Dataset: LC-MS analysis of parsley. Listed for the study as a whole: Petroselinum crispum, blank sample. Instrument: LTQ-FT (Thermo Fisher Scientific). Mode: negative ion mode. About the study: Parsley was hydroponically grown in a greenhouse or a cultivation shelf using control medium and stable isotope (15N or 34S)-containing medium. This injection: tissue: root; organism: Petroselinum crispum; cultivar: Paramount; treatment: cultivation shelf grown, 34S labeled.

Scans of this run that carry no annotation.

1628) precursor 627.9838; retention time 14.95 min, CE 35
320.2257 9 | 331.9366 6 | 436.2255 100 | 538.3467 17

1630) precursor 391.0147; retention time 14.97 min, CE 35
110.9689 9 | 155.0265 3 | 191.0685 78 | 198.9757 12 | 216.0938 11 | 217.0185 100 | 259.0662 2 | 346.1397 2 | 372.1656 3 | 373.1555 10

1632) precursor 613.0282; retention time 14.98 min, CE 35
317.1649 1 | 340.1788 2 | 403.0509 7 | 421.1379 100

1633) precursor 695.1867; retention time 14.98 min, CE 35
352.7598 100 | 502.7993 35 | 532.2302 8 | 533.0197 7 | 591.4445 7 | 597.0285 36

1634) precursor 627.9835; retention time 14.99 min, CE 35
394.7914 29 | 424.2607 25 | 436.1806 65 | 437.3392 28 | 438.2805 59 | 482.2570 41 | 524.3964 100 | 528.4020 16 | 553.5925 43 | 610.3544 17

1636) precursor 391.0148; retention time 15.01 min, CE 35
110.9078 7 | 154.9471 3 | 173.0114 2 | 191.0751 58 | 198.9621 9 | 216.1434 16 | 216.9884 100 | 259.0502 3 | 344.3197 1 | 373.1301 11

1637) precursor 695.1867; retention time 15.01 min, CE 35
331.1395 29 | 353.4338 54 | 443.0594 93 | 494.9608 35 | 495.8720 24 | 503.2521 100 | 595.1690 27 | 606.9000 25

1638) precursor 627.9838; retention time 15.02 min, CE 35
283.3003 15 | 394.7635 47 | 428.0414 59 | 436.0286 83 | 438.3729 22 | 462.1183 34 | 469.8060 41 | 494.2840 100 | 588.9966 15

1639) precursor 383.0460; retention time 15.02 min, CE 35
191.9928 13 | 274.8322 20 | 295.8771 23 | 321.2654 6 | 337.8730 100 | 339.9958 77

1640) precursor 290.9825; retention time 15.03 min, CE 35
190.9917 100

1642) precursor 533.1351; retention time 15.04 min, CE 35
359.0406 28 | 427.1049 100 | 435.1252 39 | 489.8636 19

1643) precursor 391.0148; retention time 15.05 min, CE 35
110.9505 6 | 155.0116 6 | 190.9904 89 | 198.9535 12 | 216.0160 23 | 217.0571 100 | 258.9788 1 | 302.0162 2 | 371.9359 3 | 373.1668 19

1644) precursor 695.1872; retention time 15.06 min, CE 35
351.1301 20 | 353.0639 19 | 464.9533 100 | 503.0659 30 | 543.4543 39 | 652.1251 27 | 676.4423 56

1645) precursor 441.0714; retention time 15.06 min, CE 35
233.0574 46 | 255.1121 16 | 319.0631 23 | 325.0225 19 | 334.8243 28 | 336.8254 100 | 341.0815 31 | 342.9044 52 | 379.0446 20 | 397.1464 62

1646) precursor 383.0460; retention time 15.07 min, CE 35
208.1060 12 | 257.9914 7 | 273.1357 22 | 295.8527 24 | 338.0298 100 | 342.2558 46 | 366.7918 5

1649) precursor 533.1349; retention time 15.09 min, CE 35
190.9738 25 | 428.0817 100 | 429.0653 18 | 515.1157 47

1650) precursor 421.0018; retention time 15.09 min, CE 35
172.9258 1 | 190.9682 100 | 403.0597 1

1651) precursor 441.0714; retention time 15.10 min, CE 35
191.0140 18 | 232.9453 32 | 247.9766 15 | 275.0396 28 | 318.9249 44 | 337.0839 100 | 354.6890 22 | 397.2301 28 | 409.3302 13 | 423.2124 39

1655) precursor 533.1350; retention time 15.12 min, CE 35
320.7924 18 | 369.3370 21 | 429.8973 16 | 487.0906 23 | 515.3288 100 | 516.0859 45

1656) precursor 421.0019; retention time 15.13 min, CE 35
191.0150 100 | 403.0319 2

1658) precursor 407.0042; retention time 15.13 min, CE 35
190.9742 1 | 199.0730 4 | 233.0323 29 | 251.0274 1 | 275.0184 12 | 285.0180 4 | 303.0524 100 | 346.8806 2 | 371.0931 4 | 389.0748 78

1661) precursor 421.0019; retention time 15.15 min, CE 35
172.9850 1 | 190.9708 100 | 403.0431 2

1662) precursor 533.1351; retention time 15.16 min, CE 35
191.1533 4 | 341.8345 5 | 382.2233 2 | 405.0840 2 | 436.0534 100 | 490.1920 2 | 503.7409 3 | 517.2263 1

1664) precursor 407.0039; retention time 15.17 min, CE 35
191.1308 2 | 199.0587 3 | 233.0221 33 | 243.0177 1 | 274.9863 12 | 285.1095 4 | 303.1182 100 | 347.0216 3 | 371.1428 2 | 389.0385 75

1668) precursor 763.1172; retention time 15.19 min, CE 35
394.9670 35 | 421.3091 100 | 559.1941 46 | 571.0511 74 | 647.7409 32 | 700.5953 21

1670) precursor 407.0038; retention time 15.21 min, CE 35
191.0989 2 | 192.0504 1 | 199.0580 2 | 233.0685 31 | 274.9896 13 | 285.0338 4 | 303.0503 100 | 345.1780 1 | 371.0625 2 | 389.1195 76

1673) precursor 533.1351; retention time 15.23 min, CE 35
192.0711 1 | 209.8282 5 | 237.8890 2 | 342.1648 5 | 384.3394 3 | 418.1783 6 | 434.2396 2 | 436.0291 100 | 446.9681 2 | 515.9373 2

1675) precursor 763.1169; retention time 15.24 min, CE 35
317.0096 16 | 421.0737 100 | 552.4183 14

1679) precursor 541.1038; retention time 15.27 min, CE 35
154.8194 4 | 191.0399 5 | 199.0009 100 | 344.2019 1 | 361.2237 3 | 377.2004 2 | 426.1556 2 | 443.1896 5 | 523.0678 4

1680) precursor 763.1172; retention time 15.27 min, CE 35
212.8987 7 | 259.2516 7 | 403.1962 34 | 421.2477 100 | 571.2448 17 | 673.0797 23 | 733.1479 35

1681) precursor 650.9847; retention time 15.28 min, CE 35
459.0706 100

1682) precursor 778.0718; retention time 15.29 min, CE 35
273.1906 6 | 284.2376 6 | 301.8145 8 | 435.9221 38 | 585.9632 100 | 645.2237 6 | 646.3472 10 | 677.6437 2 | 697.8052 11 | 714.0738 3

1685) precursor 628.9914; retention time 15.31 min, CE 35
314.8562 4 | 315.9543 3 | 331.8279 2 | 332.9584 5 | 418.9062 5 | 437.0913 100 | 524.1392 1 | 611.3120 2

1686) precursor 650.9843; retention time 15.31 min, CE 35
190.9632 1 | 459.0667 100

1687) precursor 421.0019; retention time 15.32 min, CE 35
190.9993 85 | 192.0852 100 | 317.9159 1 | 359.7571 2 | 378.0431 2 | 403.9738 4

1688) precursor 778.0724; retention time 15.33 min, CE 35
345.8477 4 | 418.2513 23 | 436.1150 91 | 452.0344 4 | 586.3151 100 | 733.3572 8

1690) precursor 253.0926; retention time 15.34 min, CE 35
160.9361 2 | 167.0128 2 | 206.9889 100 | 234.9683 3

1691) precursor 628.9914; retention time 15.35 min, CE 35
314.8549 6 | 435.0578 5 | 436.1714 4 | 437.1014 100 | 438.0905 3 | 517.0430 3 | 525.4858 1 | 537.9996 3 | 540.0615 3 | 610.4234 3

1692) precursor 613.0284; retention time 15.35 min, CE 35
359.0825 2 | 403.1285 9 | 421.1157 100 | 481.1315 1

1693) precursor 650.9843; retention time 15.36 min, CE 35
190.9707 1 | 459.0833 100

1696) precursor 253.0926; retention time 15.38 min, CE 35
88.9875 1 | 166.9442 3 | 207.0549 100

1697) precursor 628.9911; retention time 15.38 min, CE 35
254.0302 7 | 332.9886 8 | 395.1012 4 | 435.0383 4 | 436.1511 10 | 437.0299 100 | 497.4899 3 | 508.2374 11 | 531.1678 2 | 582.6182 3

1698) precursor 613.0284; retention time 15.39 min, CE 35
316.7837 1 | 402.9844 3 | 421.0602 100

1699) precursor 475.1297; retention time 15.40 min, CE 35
190.9900 2 | 204.9419 9 | 341.0974 6 | 359.2259 5 | 371.0580 29 | 394.9054 7 | 413.0396 46 | 429.8782 4 | 438.9552 8 | 456.9218 100

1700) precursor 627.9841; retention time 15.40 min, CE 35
303.8760 18 | 345.1439 28 | 395.0894 17 | 418.0681 58 | 427.3546 41 | 435.8251 49 | 446.8788 48 | 540.2131 17 | 582.9769 100 | 610.0302 47

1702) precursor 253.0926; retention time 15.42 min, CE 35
161.0336 2 | 207.0209 100 | 209.3643 5 | 234.9457 3

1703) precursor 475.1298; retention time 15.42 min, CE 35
133.1123 8 | 324.9747 2 | 341.1548 14 | 354.9134 7 | 370.9252 21 | 385.0032 14 | 385.8443 2 | 412.9987 20 | 439.1961 2 | 456.9344 100

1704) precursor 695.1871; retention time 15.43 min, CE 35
269.1398 42 | 352.9241 59 | 503.1010 46 | 677.1537 100

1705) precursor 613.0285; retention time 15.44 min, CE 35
316.8961 1 | 402.9601 7 | 421.0156 100 | 478.7329 1

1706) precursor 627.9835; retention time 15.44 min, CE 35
241.0999 32 | 321.0964 13 | 395.2045 100 | 424.1546 20 | 460.3243 11 | 524.3556 13

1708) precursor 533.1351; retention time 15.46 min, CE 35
191.2219 100 | 341.3632 79 | 418.1540 45 | 433.2074 89 | 442.4785 68 | 514.8770 86

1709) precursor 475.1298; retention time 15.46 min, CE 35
133.0298 7 | 337.0600 6 | 339.1444 7 | 368.8301 7 | 371.1624 23 | 385.0510 13 | 413.1152 24 | 430.9729 6 | 439.0041 5 | 456.8518 100

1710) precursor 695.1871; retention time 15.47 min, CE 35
353.0793 66 | 488.1222 12 | 495.3302 7 | 502.8788 100 | 596.8231 10 | 650.5978 29 | 678.2010 9

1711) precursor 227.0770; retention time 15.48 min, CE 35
181.0188 100

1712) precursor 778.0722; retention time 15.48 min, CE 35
226.8881 4 | 399.9755 7 | 435.8954 97 | 583.8150 16 | 586.1584 100 | 677.8598 19 | 742.5023 7

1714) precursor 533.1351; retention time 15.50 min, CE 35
341.3320 18 | 489.1997 67 | 515.1714 100

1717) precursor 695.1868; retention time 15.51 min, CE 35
280.9002 100 | 330.8168 74 | 551.3721 53 | 631.1215 33 | 650.8923 63 | 677.3541 21 | 678.2460 18

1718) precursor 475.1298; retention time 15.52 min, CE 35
133.0828 22 | 191.0144 50 | 342.0482 32 | 362.2844 22 | 369.4259 45 | 376.2280 23 | 378.1674 20 | 388.2551 23 | 396.1299 47 | 457.8808 100

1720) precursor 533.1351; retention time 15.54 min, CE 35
190.9849 100 | 265.1892 27 | 353.1392 21 | 488.9719 16

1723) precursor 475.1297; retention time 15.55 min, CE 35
190.9372 13 | 286.0974 17 | 342.2117 61 | 371.9149 35 | 378.1618 100 | 385.9996 15 | 414.1684 53 | 429.8333 24 | 440.0089 20 | 458.2046 41

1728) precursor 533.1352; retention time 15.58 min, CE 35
190.8337 7 | 284.0097 4 | 342.0743 9 | 399.8264 3 | 404.2585 5 | 430.2957 2 | 435.9623 100 | 445.9775 4 | 502.5917 3 | 515.8348 12

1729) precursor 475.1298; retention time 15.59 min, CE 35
261.0165 13 | 341.9279 80 | 370.1414 18 | 371.9725 90 | 377.9984 77 | 389.0768 27 | 414.0476 34 | 440.3268 15 | 441.8518 13 | 458.0864 100

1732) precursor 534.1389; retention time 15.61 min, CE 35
154.1363 3 | 191.1174 2 | 314.0473 8 | 334.2872 3 | 342.0521 7 | 436.0755 100 | 516.3046 1 | 524.4392 5

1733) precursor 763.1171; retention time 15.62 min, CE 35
317.2211 9 | 384.4231 7 | 403.1465 10 | 421.0272 100 | 573.3890 10 | 662.3311 9 | 673.3932 38 | 744.9763 5

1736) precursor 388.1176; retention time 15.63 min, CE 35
341.1687 11 | 342.1795 100

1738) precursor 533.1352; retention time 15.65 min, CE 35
192.2157 4 | 356.1202 10 | 435.8565 100 | 446.8964 3 | 498.1177 5 | 516.2066 39

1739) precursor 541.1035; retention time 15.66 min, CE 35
155.0442 8 | 199.0172 100 | 259.1225 3 | 278.8820 2 | 349.1180 3 | 427.3589 3 | 443.0785 4 | 479.0020 3 | 480.9923 3 | 503.2715 7

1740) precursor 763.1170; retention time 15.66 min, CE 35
317.1980 11 | 421.0530 100 | 569.4603 28 | 576.4927 10 | 745.6270 6

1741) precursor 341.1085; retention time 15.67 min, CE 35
100.9189 5 | 113.0333 17 | 118.9301 12 | 124.8326 2 | 130.8234 5 | 142.9440 15 | 148.9306 2 | 161.0042 17 | 178.9933 100 | 281.0030 2

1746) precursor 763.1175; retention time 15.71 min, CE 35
259.2598 5 | 299.0080 3 | 359.1652 5 | 421.1566 100 | 501.2108 21 | 628.9859 25

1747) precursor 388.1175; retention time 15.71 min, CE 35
341.1778 14 | 342.1631 100 | 370.1271 1

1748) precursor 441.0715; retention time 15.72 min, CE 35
244.9433 9 | 308.9521 14 | 333.9916 9 | 341.2868 41 | 351.3013 7 | 367.2437 6 | 378.2132 10 | 394.9307 100 | 396.8307 9 | 422.9982 14

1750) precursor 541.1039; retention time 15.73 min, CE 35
154.9037 7 | 197.1405 8 | 199.0221 100 | 349.1002 6 | 360.8882 16 | 407.0974 7 | 443.0800 16 | 503.2278 15 | 521.0861 5 | 523.4178 27

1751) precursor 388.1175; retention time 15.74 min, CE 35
341.1807 7 | 342.2417 100

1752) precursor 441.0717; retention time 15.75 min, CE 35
191.0653 29 | 305.1072 61 | 336.9455 18 | 341.4065 21 | 342.9443 23 | 347.2763 19 | 351.3668 17 | 395.0668 100 | 397.0473 36 | 422.9330 20

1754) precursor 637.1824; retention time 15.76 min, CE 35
295.3029 36 | 300.8629 4 | 445.0657 100 | 499.3256 3 | 503.0665 5 | 531.4393 14 | 533.1328 5 | 618.9158 6

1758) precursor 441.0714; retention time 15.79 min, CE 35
260.1149 15 | 269.0587 14 | 306.9786 38 | 337.1679 18 | 341.3561 74 | 366.7783 15 | 395.1507 100 | 397.1128 15 | 404.9236 19 | 423.1190 14

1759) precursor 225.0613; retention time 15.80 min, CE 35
96.0726 1 | 118.8671 2 | 127.9841 4 | 160.8963 4 | 163.0566 7 | 165.9962 3 | 178.9055 100 | 181.0440 8 | 197.0303 1 | 207.0907 6

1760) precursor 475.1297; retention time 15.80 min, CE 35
134.0948 5 | 198.9747 4 | 305.0339 95 | 342.0311 10 | 342.8733 100 | 373.0915 8 | 393.1737 4 | 432.6736 11 | 458.1055 9 | 459.1819 6

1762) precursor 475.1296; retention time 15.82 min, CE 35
132.9091 57 | 299.2112 10 | 333.0282 8 | 347.0327 8 | 371.1899 8 | 385.2061 27 | 413.1023 20 | 439.3775 24 | 455.2673 8 | 457.1082 100

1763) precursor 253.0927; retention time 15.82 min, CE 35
87.1001 2 | 139.1693 2 | 161.1557 1 | 164.8429 1 | 179.0831 2 | 193.0736 2 | 207.0497 100 | 208.9366 2 | 235.1871 4

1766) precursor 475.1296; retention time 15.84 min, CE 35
135.0151 5 | 305.0919 100 | 321.3019 4 | 329.1122 4 | 331.2010 4 | 342.9569 81 | 372.8136 10 | 378.9492 5 | 431.1572 11 | 459.0963 12

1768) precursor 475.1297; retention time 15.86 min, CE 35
133.0122 92 | 353.4303 2 | 371.2129 21 | 385.4064 13 | 395.3788 11 | 411.1244 7 | 413.0373 12 | 428.7815 8 | 455.2973 23 | 456.9881 100

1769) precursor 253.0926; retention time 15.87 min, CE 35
132.9840 4 | 155.0558 3 | 161.0073 2 | 165.1423 2 | 192.8969 2 | 207.0628 100 | 208.9626 13 | 209.8608 3 | 233.1130 4 | 234.8102 13

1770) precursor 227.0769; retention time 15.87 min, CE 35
181.1143 100

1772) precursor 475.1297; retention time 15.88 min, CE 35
236.9147 5 | 256.3197 15 | 305.0814 100 | 343.0534 89 | 379.0093 14 | 410.7981 7 | 430.7522 10 | 433.2121 14 | 438.9172 12 | 458.8410 15

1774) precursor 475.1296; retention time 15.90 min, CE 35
132.9797 100 | 190.9698 2 | 329.1714 23 | 358.8879 5 | 376.8980 7 | 385.2511 43 | 413.2622 33 | 430.8380 10 | 438.9255 3 | 457.0410 82

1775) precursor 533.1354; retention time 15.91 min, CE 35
191.2231 100 | 445.0620 16 | 515.0707 11

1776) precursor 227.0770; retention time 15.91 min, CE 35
181.0344 100

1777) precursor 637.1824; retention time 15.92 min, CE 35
445.1885 100 | 464.9991 40 | 491.2581 6 | 533.3521 46 | 539.1804 13 | 575.4527 13 | 618.4049 26 | 619.1807 23

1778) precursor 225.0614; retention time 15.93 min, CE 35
127.9112 3 | 151.0904 3 | 152.9464 4 | 160.9154 8 | 179.0293 100 | 181.1819 4 | 208.9893 4

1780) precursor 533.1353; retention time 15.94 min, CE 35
191.2350 39 | 278.8526 65 | 306.8472 16 | 321.1017 27 | 343.2037 30 | 344.9971 16 | 445.3074 21 | 469.0440 25 | 515.2715 100

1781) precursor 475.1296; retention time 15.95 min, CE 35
190.9738 43 | 282.0338 9 | 297.8873 26 | 316.1136 20 | 341.8987 100 | 377.9935 53 | 385.8376 19 | 412.9928 28 | 432.2357 67 | 458.1062 50

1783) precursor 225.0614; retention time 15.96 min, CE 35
127.9955 4 | 129.0505 1 | 136.8530 2 | 154.9405 2 | 164.8099 4 | 179.0856 100 | 180.0273 2 | 180.9366 3 | 195.1365 2 | 207.1383 7

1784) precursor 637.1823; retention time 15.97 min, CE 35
295.1241 33 | 311.0172 19 | 445.0665 100 | 480.9646 12 | 503.0217 73 | 537.0508 27 | 547.3356 13 | 555.1342 24 | 592.4562 10 | 618.8200 22

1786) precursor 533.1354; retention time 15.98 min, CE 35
191.0917 56 | 398.7216 86 | 444.0506 49 | 444.7216 100 | 489.3399 18 | 501.1788 32

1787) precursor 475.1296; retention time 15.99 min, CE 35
132.9356 36 | 338.1263 73 | 341.8159 51 | 372.1271 18 | 378.0247 82 | 385.8778 34 | 389.3384 48 | 414.3817 29 | 457.0300 19 | 457.9910 100

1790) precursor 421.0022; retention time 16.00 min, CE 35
172.9319 2 | 191.0653 100 | 286.8827 3 | 317.1314 4 | 403.0374 3

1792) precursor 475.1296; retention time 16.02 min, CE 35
190.9283 59 | 341.7552 100 | 360.0947 19 | 372.0872 14 | 378.0638 15 | 458.0358 68

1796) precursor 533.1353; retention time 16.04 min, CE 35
191.2382 5 | 233.1427 17 | 253.9815 7 | 336.2704 4 | 358.3669 4 | 399.8224 29 | 436.1415 100
